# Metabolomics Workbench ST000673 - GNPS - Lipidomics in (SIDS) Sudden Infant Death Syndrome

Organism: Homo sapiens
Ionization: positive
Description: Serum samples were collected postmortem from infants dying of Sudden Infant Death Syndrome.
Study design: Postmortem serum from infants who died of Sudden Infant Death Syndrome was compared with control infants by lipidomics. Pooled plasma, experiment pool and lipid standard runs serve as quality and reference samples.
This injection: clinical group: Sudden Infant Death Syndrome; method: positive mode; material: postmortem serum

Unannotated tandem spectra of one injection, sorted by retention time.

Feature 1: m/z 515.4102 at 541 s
498.249; 49 / 455.231; 31 / 455.209; 63 / 329.210; 100 / 329.202; 27 / 161.029; 19 / 143.014; 70 / 125.122; 16 / 125.110; 82 / 115.027; 24 / 89.009; 14 / 88.112; 59.

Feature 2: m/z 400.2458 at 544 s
400.246; 36 / 383.289; 3 / 383.275; 4 / 271.153; 13 / 199.075; 5 / 88.112; 100 / 74.096; 3.

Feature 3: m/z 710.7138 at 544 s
521.454; 71 / 493.423; 100 / 439.377; 23 / 411.346; 61.

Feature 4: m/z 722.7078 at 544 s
722.707; 100 / 704.687; 9 / 687.670; 3 / 669.703; 1 / 646.634; 2 / 607.557; 6 / 603.532; 2 / 581.544; 2 / 575.506; 2 / 561.479; 1 / 540.535; 3 / 522.528; 6 / 521.455; 3 / 505.422; 3 / 493.407; 1 / 479.408; 2 / 466.451; 1 / 465.392; 3 / 452.216; 1 / 451.227; 1 / 449.360; 2 / 439.375; 2 / 425.356; 3 / 423.346; 3 / 369.345; 2 / 302.293; 1 / 284.297; 1 / 59.063; 6.

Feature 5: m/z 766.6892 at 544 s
766.687; 100 / 749.529; 1 / 731.585; 1 / 651.544; 1 / 625.509; 1 / 581.535; 2 / 566.421; 3 / 565.426; 1 / 542.438; 1 / 486.365; 1 / 184.073; 1 / 102.129; 2 / 100.112; 12 / 88.110; 1 / 83.087; 1 / 74.098; 3.

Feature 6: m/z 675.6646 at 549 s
675.663; 12 / 640.625; 100 / 360.351; 32.

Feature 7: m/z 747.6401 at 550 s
745.238; 7 / 741.594; 97 / 711.566; 20 / 687.641; 13 / 681.636; 41 / 640.641; 9 / 640.621; 17 / 606.548; 18 / 541.434; 29 / 519.440; 26 / 185.070; 10 / 184.071; 61 / 102.127; 15 / 89.117; 30 / 88.114; 100 / 59.083; 6 / 59.063; 45.

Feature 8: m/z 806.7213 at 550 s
806.717; 100 / 702.600; 3 / 575.499; 2 / 547.467; 2 / 184.073; 2 / 88.113; 39.

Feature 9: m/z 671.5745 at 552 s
671.578; 84 / 636.613; 10 / 636.592; 10 / 636.566; 3 / 369.350; 100 / 367.344; 6 / 314.276; 7 / 313.274; 4 / 303.231; 11 / 259.229; 3 / 243.210; 5 / 147.118; 4 / 135.114; 4.

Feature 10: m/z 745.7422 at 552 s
745.734; 100 / 88.113; 45 / 88.077; 6.

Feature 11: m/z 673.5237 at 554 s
638.616; 100 / 358.342; 18.

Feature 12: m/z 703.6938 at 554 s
703.693; 100 / 685.582; 1 / 640.611; 1 / 461.368; 1 / 369.342; 1 / 343.261; 1 / 184.074; 16.

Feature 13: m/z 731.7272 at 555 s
731.720; 100 / 696.633; 1 / 695.595; 2 / 618.516; 1 / 184.074; 9 / 74.099; 25.

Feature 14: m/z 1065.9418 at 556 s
1065.935; 58 / 1048.875; 4 / 767.610; 7 / 675.662; 28 / 658.643; 4 / 640.628; 69 / 391.284; 100 / 360.355; 6 / 279.158; 7 / 261.144; 3 / 167.034; 4 / 149.024; 14.

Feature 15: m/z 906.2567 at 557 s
906.256; 100 / 889.732; 1 / 889.230; 1 / 632.489; 1 / 577.130; 1 / 503.100; 2 / 489.052; 1 / 429.088; 18 / 415.035; 1 / 400.988; 1 / 369.123; 1 / 355.069; 13 / 341.018; 5 / 295.103; 2 / 281.049; 4 / 266.998; 1 / 221.082; 3 / 207.031; 1 / 184.074; 2 / 147.065; 1.

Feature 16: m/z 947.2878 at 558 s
947.283; 100 / 887.590; 1 / 887.567; 1 / 862.487; 1 / 804.619; 1 / 793.599; 1 / 603.508; 1 / 184.075; 1 / 59.064; 4.

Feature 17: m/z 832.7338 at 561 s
832.725; 100 / 815.675; 3 / 773.505; 3 / 759.566; 1 / 649.513; 2 / 615.497; 1 / 603.531; 1 / 601.518; 1 / 575.501; 2 / 573.486; 1 / 549.488; 1 / 533.421; 1 / 521.456; 15 / 184.073; 3 / 88.114; 15.

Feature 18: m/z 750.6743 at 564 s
750.671; 100 / 733.608; 1 / 732.737; 1 / 575.501; 1 / 561.490; 1 / 550.552; 1 / 547.474; 1 / 533.454; 1 / 522.535; 1 / 521.452; 1 / 494.494; 1 / 493.418; 2 / 479.414; 1 / 477.396; 1 / 453.389; 2 / 451.376; 1 / 88.113; 20.

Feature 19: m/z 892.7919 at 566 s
892.787; 100 / 875.762; 8 / 857.757; 95 / 839.748; 10 / 827.669; 4 / 619.522; 5 / 603.533; 24 / 601.518; 72 / 593.505; 4 / 592.498; 3 / 577.516; 56 / 575.501; 42.

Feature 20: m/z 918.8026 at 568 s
918.802; 100 / 901.781; 7 / 883.769; 78 / 865.751; 4 / 831.683; 3 / 823.479; 3 / 621.543; 3 / 619.518; 6 / 618.513; 3 / 617.507; 3 / 605.537; 3 / 603.534; 19 / 602.531; 3 / 601.514; 40 / 599.500; 5.

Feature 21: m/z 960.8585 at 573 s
960.852; 100 / 957.766; 1 / 943.795; 2 / 943.771; 1 / 943.738; 4 / 925.789; 1 / 925.759; 1 / 900.630; 1 / 873.711; 4 / 872.735; 1 / 872.688; 1 / 796.645; 2 / 673.502; 1 / 649.517; 13 / 647.505; 1 / 639.499; 1 / 631.494; 1 / 625.513; 1 / 623.499; 1 / 613.488; 2 / 88.113; 7.

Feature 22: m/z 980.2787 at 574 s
980.275; 100 / 963.723; 15 / 963.249; 2 / 655.495; 2 / 503.105; 9 / 429.088; 11 / 415.034; 2 / 369.121; 1 / 355.070; 7 / 341.017; 4 / 295.102; 1 / 291.231; 1 / 281.050; 7 / 221.084; 3 / 207.032; 1 / 147.065; 1.

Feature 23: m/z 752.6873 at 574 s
752.681; 100 / 577.509; 1 / 563.505; 4 / 549.487; 3 / 535.471; 22 / 521.457; 10 / 509.451; 2 / 507.437; 9 / 495.437; 1 / 493.421; 4 / 481.420; 3 / 479.409; 3 / 467.410; 8 / 453.392; 12 / 439.377; 2 / 265.246; 1 / 88.113; 7.

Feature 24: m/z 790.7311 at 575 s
773.664; 36 / 755.653; 10 / 601.518; 91 / 575.502; 10 / 573.486; 84 / 547.470; 4 / 545.456; 20 / 521.455; 9 / 519.440; 32 / 517.424; 62 / 495.440; 64 / 493.424; 100 / 491.409; 83 / 263.237; 4 / 261.221; 8.

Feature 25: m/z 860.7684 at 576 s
860.763; 100 / 843.702; 3 / 603.531; 1 / 601.519; 7 / 575.505; 2 / 549.487; 13 / 88.113; 25.

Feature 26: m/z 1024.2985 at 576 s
1024.303; 100 / 823.706; 3 / 821.708; 5 / 821.669; 18 / 59.062; 4.

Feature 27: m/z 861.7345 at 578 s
844.708; 27 / 774.613; 3 / 760.585; 12 / 602.520; 4 / 578.526; 10 / 577.516; 5 / 576.507; 5 / 550.489; 100 / 549.486; 49 / 89.117; 7 / 88.113; 61.

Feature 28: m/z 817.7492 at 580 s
800.683; 65 / 782.673; 13 / 602.520; 5 / 600.506; 100 / 599.503; 41 / 572.474; 5 / 546.460; 3 / 522.460; 62 / 521.456; 38 / 520.444; 76 / 519.441; 50 / 518.429; 52 / 517.425; 31 / 262.226; 4 / 261.222; 7.

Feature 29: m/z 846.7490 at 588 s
846.740; 100 / 829.705; 9 / 788.612; 1 / 759.574; 22 / 758.605; 1 / 758.556; 2 / 661.615; 1 / 629.525; 2 / 628.546; 2 / 628.524; 1 / 627.529; 1 / 601.514; 1 / 600.500; 1 / 577.502; 1 / 573.479; 1 / 572.489; 1 / 549.482; 4 / 547.460; 1 / 546.466; 2 / 544.427; 1 / 525.468; 4 / 524.461; 8 / 523.463; 9 / 522.457; 5 / 521.443; 1 / 289.240; 2 / 288.241; 1 / 184.073; 4.

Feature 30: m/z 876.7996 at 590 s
876.795; 100 / 789.611; 2 / 102.129; 32 / 101.111; 1 / 100.113; 1 / 74.099; 2.
